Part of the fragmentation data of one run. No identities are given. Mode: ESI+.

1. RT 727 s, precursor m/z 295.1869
#Ion m/z	Relative intensity
183.0742	60
232.9421	100
237.2127	4
251.1996	6
254.2488	5
263.2895	22
264.2342	6
265.1832	10
277.3156	34
280.2967	6

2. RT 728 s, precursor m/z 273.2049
#Ion m/z	Relative intensity
111.0366	3
129.0654	6
143.0572	76
161.0652	100
215.2178	3
227.2282	4
228.1880	4
229.1677	3
230.1597	3
241.1891	14

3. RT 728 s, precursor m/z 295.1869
#Ion m/z	Relative intensity
183.0231	68
232.9103	100
233.9180	6
238.2131	9
253.1857	6
263.2227	36
264.2525	13
265.1786	11
277.3293	32
279.2929	5

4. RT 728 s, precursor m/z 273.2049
#Ion m/z	Relative intensity
111.1072	3
129.0941	6
143.0424	70
161.0809	100
214.2444	2
227.2535	3
229.2804	2
241.1794	17

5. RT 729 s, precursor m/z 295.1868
#Ion m/z	Relative intensity
183.0168	81
232.8739	100
233.8520	7
238.2303	6
245.2699	8
251.0920	8
263.2422	28
264.2373	7
265.1701	14
277.2433	30

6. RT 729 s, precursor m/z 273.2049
#Ion m/z	Relative intensity
111.1256	3
129.0946	5
143.0915	74
161.0760	100
216.1747	2
227.2182	2
228.2018	3
229.2361	3
241.2249	17

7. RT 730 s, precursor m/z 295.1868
#Ion m/z	Relative intensity
183.0859	66
232.9416	100
233.9604	12
250.3122	5
251.2003	9
252.2831	7
263.3109	31
265.2891	12
267.1904	7
280.3476	9

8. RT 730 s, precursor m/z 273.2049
#Ion m/z	Relative intensity
111.0583	4
129.0834	7
143.0659	71
161.0701	100
215.1823	3
227.2669	3
228.1541	4
229.1716	3
230.2006	3
241.1955	19

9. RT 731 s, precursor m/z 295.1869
#Ion m/z	Relative intensity
183.0544	34
232.9203	100
233.8754	8
251.1608	8
252.2040	6
263.2188	27
264.1425	6
265.1160	10
267.1866	7
277.3473	22

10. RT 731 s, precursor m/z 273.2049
#Ion m/z	Relative intensity
111.0983	5
129.0678	7
143.0761	68
161.0656	100
215.1775	4
227.2445	3
228.1066	5
229.2554	4
230.2052	3
241.1877	14

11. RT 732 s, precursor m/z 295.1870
#Ion m/z	Relative intensity
183.0684	20
232.9118	100
233.9296	8
251.0949	9
263.2977	13
264.2487	4
265.0727	6
267.3098	5
277.2796	15
280.3319	5

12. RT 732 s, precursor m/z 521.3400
#Ion m/z	Relative intensity
258.2726	2
502.5592	100
503.4057	74
504.2231	3

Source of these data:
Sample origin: Homo sapiens
MS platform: LTQ Orbitrap Velos (Thermo Scientific)
Preparation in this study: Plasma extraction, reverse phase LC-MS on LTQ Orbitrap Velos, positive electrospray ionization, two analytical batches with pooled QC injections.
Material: maternal plasma
Data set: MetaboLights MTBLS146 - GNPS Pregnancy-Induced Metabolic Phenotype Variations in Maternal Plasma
